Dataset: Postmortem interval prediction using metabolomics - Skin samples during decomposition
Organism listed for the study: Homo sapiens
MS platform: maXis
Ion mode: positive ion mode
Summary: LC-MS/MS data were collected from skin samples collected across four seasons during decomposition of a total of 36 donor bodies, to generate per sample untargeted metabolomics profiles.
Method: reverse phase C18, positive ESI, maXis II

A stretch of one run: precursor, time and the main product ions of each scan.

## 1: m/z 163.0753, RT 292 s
105.020|8
105.041|33
163.078|100

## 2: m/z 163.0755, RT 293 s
105.033|34
140.052|8
146.990|6
163.073|100

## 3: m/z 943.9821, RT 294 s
262.926|76
268.906|57
306.962|64
327.030|17
336.996|43
337.045|70
337.104|100
338.079|59
354.081|100
369.991|57
378.888|27
425.123|70
445.204|76
473.234|44
530.975|57
536.839|70
565.029|37
588.962|29
628.917|37
859.798|26
904.400|26
934.046|24

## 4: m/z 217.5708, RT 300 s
141.083|53
155.051|42
167.068|35
179.005|43
184.104|69
185.114|29
190.090|50
204.069|100
212.085|25
212.112|90
215.077|49

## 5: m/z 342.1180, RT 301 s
105.033|22
161.099|6
163.077|100
164.078|13
212.105|4
268.055|5
268.095|30
269.107|4
276.091|4
286.102|8
316.079|4
326.013|3
340.107|3
340.120|3
340.184|3

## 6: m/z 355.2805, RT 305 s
149.060|5
219.059|12
228.974|14
241.104|10
250.293|3
268.091|36
286.035|8
298.040|8
316.081|15
317.090|18
322.968|20
325.139|11
331.317|11
335.102|11
342.104|14
355.281|100

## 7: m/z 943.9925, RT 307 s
115.089|29
217.080|65
233.079|87
246.799|31
268.022|58
337.105|47
341.037|100
373.025|73
557.092|63
663.323|48
695.200|60
709.041|35
722.990|58
734.771|31
835.087|68
863.258|55
882.039|42
900.113|29
923.321|55
935.134|45
940.341|71

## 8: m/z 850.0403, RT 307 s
161.097|24
217.116|28
248.914|19
295.942|29
320.918|20
328.973|18
337.113|41
339.193|22
340.933|23
356.036|24
359.909|19
388.997|31
389.045|23
413.081|26
538.705|18
562.149|24
675.931|34
675.964|24
791.002|22
808.007|100
809.020|18
850.046|77

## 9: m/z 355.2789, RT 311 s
168.148|40
287.018|85
294.822|26
296.053|54
297.169|100
331.219|56
331.301|41
352.679|18
353.094|100

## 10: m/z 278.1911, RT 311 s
91.055|96
117.069|50
191.077|51
197.011|36
215.017|44
219.052|81
223.099|39
233.126|100
261.151|77
275.154|82

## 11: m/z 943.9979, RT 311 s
269.028|14
307.002|8
312.777|20
324.820|26
337.072|19
337.103|20
404.887|10
407.024|10
418.983|18
419.038|13
486.973|17
493.092|16
496.950|11
533.008|12
629.048|8
629.092|12
661.341|11
663.368|16
771.191|9
787.015|17
907.339|7
944.007|100

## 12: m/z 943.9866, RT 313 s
220.117|19
337.112|33
338.103|9
354.978|18
423.502|20
450.036|11
468.915|18
511.065|11
631.082|15
634.366|18
645.213|6
650.243|5
661.313|8
922.557|22
930.638|7
943.997|100

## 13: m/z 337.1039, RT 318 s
319.771|1
337.104|100

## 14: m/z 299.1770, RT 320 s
95.089|19
109.102|11
111.116|15
123.111|21
167.149|17
257.235|16
275.262|11
276.263|11
299.177|100

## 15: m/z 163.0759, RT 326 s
105.034|39
163.072|100

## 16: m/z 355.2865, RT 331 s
149.058|18
163.083|87
229.959|28
236.012|69
317.098|77
331.208|72
333.160|64
348.120|70
353.023|100

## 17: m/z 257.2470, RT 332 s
95.085|30
95.129|9
136.958|9
144.931|31
167.148|17
178.925|23
233.068|34
235.046|16
257.247|100

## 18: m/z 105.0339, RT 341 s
105.018|42
105.035|100

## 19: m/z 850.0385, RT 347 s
216.937|12
218.107|15
226.910|10
254.970|17
274.800|15
285.042|20
330.217|13
337.108|13
349.184|13
391.941|10
411.948|15
543.922|14
640.355|13
675.818|16
675.981|35
807.796|20
807.847|14
807.905|22
807.974|100
808.009|76
809.005|22
850.030|36

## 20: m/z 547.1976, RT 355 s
231.049|4
233.045|5
233.080|11
337.105|100
338.059|8
338.103|19
339.106|3
408.079|5

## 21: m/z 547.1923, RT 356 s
159.028|4
233.022|4
233.078|21
234.068|4
277.115|3
337.105|100
338.106|18

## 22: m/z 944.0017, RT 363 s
337.105|30
350.814|9
351.170|5
364.101|5
373.953|7
403.692|5
426.734|9
446.007|4
596.348|9
607.057|3
632.060|9
699.252|5
719.362|16
788.174|8
799.084|13
943.993|100

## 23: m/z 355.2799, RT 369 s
99.061|19
169.055|20
233.049|18
242.012|12
242.092|24
261.216|16
299.360|7
307.754|7
331.303|9
332.290|22
355.284|100

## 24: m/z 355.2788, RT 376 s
142.089|16
199.105|30
257.186|16
313.255|7
331.287|13
339.292|14
355.280|100

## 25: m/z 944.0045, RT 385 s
170.121|10
242.042|15
256.823|14
297.075|21
337.104|67
371.802|8
381.035|25
411.057|20
442.720|8
449.115|23
485.108|16
498.944|15
549.865|27
571.023|19
580.280|15
609.282|13
629.170|21
631.107|16
688.049|16
790.249|16
912.259|16
943.996|100

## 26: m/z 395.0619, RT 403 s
279.133|10
337.035|10
337.105|100
338.112|22
340.368|6
372.177|12
393.264|9
393.306|13

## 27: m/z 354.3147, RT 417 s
97.034|21
118.141|9
127.093|23
197.173|28
203.982|30
233.222|23
239.032|18
263.081|19
295.279|16
313.297|36
331.300|100

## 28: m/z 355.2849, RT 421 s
121.048|20
139.147|21
303.230|19
331.278|30
331.306|25
332.306|28
353.186|15
353.258|17
353.279|13
355.289|100

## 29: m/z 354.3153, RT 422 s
117.072|21
157.102|13
163.120|26
222.007|16
230.137|4
295.009|13
296.071|23
310.743|12
313.274|16
313.312|9
314.123|24
314.270|25
331.073|15
331.239|13
331.297|100
331.340|5
332.306|38
333.312|16
352.209|14
354.311|65

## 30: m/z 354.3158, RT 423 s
131.075|42
296.234|40
299.296|39
313.302|11
331.305|97
332.305|100
333.279|31
339.235|56
351.747|23
352.223|43

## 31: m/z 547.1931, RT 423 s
196.968|3
233.083|11
234.089|3
276.055|6
337.106|100
338.111|54
339.074|4
339.117|4
341.012|3
342.071|3
389.029|3
486.100|3

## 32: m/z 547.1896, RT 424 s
233.079|23
234.085|4
337.014|3
337.103|100
338.095|23
339.104|6
365.129|4

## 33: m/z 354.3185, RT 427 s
112.067|81
125.091|77
132.085|61
187.123|51
225.172|67
234.079|56
295.274|66
313.289|43
313.811|20
331.224|40
331.264|73
331.299|100
332.309|95
333.913|24
337.255|50
338.354|43
348.893|30
352.106|76
352.325|35
354.313|100

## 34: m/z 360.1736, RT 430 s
105.033|12
163.074|100
164.084|11
308.983|4

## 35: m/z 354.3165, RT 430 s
77.087|11
99.067|15
131.091|4
163.928|18
171.144|29
251.274|18
275.869|17
276.210|11
287.089|14
295.274|17
300.165|17
313.256|13
313.297|16
331.239|14
331.299|100
332.315|18
336.208|11
352.194|29

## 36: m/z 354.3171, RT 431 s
105.028|27
117.026|15
131.000|16
147.090|17
148.960|20
154.105|20
216.902|14
226.945|32
230.149|26
233.063|18
243.096|18
251.276|15
267.055|18
282.014|19
293.272|20
329.286|17
331.221|17
331.297|100
332.251|15
332.302|35
349.224|19
354.320|73

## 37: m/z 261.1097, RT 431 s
219.085|4
261.107|100

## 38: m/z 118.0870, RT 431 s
98.911|7
107.017|31
118.086|100

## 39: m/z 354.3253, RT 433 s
77.006|34
173.104|25
183.214|27
252.143|18
283.767|9
295.014|16
313.236|26
313.290|97
331.275|40
331.305|100
332.260|24
332.302|47
335.163|32
335.237|22
349.341|15
352.130|16
352.226|20

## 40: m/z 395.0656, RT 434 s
331.193|11
337.110|100
337.855|4
338.117|17
353.275|7
393.289|22

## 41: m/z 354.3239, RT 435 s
101.045|26
124.930|32
131.093|28
165.853|38
233.064|24
255.076|33
281.139|33
285.247|24
313.287|25
313.303|38
314.233|26
325.159|22
331.216|12
331.252|46
331.269|46
331.306|100
332.287|43
349.289|37
349.421|24

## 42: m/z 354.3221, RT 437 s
97.100|23
113.080|33
118.080|31
163.073|20
189.108|23
230.124|26
290.240|24
295.228|21
313.259|22
313.298|18
315.223|26
331.296|100
332.295|29
333.290|14
343.008|21
350.277|18
354.318|79

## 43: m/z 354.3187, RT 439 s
95.021|30
105.040|32
163.063|30
217.134|34
226.961|26
242.104|31
251.212|39
261.210|28
287.024|29
295.138|35
296.810|26
313.282|23
313.308|73
326.016|19
331.226|27
331.301|100
332.311|30
352.298|20

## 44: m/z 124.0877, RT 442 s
115.959|10
124.088|100

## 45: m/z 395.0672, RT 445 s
327.178|8
327.240|10
330.240|8
337.105|100
338.099|10
339.104|9
351.200|6
353.155|4
359.054|15
367.158|9
372.990|9

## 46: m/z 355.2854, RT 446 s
95.020|23
99.062|30
105.039|27
107.045|18
111.055|18
147.081|21
149.978|14
163.076|24
237.142|20
277.248|15
288.912|19
305.065|11
313.297|31
331.283|64
331.302|100
332.284|36
332.310|42
333.316|23
337.786|15
350.314|17

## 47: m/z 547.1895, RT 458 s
203.022|3
212.990|5
231.109|6
233.082|25
337.018|7
337.099|100
338.105|29
339.117|8
340.070|4
340.098|5
347.102|5
349.231|6
359.186|5
365.140|6
389.175|4

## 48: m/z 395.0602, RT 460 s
156.070|12
184.079|9
337.106|100
338.081|14
338.239|8
353.265|6
353.289|8
355.289|9
374.866|6
377.342|6
381.313|12
393.231|8

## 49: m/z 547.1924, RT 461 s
205.954|6
231.099|7
233.078|36
234.107|6
234.974|3
316.967|3
336.789|4
337.045|7
337.107|100
338.111|43
339.105|3
340.175|3
432.076|4

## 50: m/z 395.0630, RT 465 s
109.095|17
185.118|10
189.004|13
195.122|22
258.813|11
327.252|22
336.105|17
336.171|15
337.051|20
337.103|100
338.070|12
338.109|69
339.118|20
353.292|6
370.946|7
393.304|21

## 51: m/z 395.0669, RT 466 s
184.064|15
214.149|24
228.763|6
231.054|11
328.722|6
337.026|14
337.104|100
338.082|20
338.115|36
349.183|19
354.282|16
355.348|4
375.240|7
393.222|14

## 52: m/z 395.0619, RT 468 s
159.117|16
276.917|5
325.189|12
337.100|100
337.794|6
338.115|9
348.965|5
353.194|13
353.281|8
354.243|11

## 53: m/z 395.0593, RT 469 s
80.946|7
173.003|8
186.035|4
308.954|5
309.210|8
327.240|9
336.901|10
337.103|100
338.088|15
338.115|17
339.119|14
353.284|8
354.288|5
375.217|6
377.956|7
379.323|4

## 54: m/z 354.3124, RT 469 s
163.061|13
233.186|13
270.776|13
288.928|22
311.272|7
313.251|12
313.277|46
313.307|38
315.270|10
331.190|14
331.265|44
331.301|97
332.277|14
332.311|17
333.309|18
349.297|18
354.315|100

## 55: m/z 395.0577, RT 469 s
334.831|7
337.106|100
338.099|18
339.116|20
340.934|5

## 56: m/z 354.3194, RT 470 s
90.951|12
95.017|13
129.075|14
170.102|11
216.935|7
217.083|12
218.918|13
222.054|19
237.213|11
288.918|10
313.276|13
314.876|6
327.250|11
331.300|100
331.919|12
332.300|30
333.290|8
334.211|12
349.304|10
352.355|14

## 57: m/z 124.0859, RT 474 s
124.057|9
124.085|100
124.121|3
124.164|3

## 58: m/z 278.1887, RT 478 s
95.018|22
190.072|16
201.118|14
205.077|27
219.065|13
233.117|19
243.082|7
278.189|100

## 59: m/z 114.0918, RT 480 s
114.054|27
114.087|100

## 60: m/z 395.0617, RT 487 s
184.998|15
190.811|5
195.127|14
195.794|5
253.043|15
316.715|8
336.901|11
337.053|8
337.100|100
338.119|26
340.366|13
370.977|10
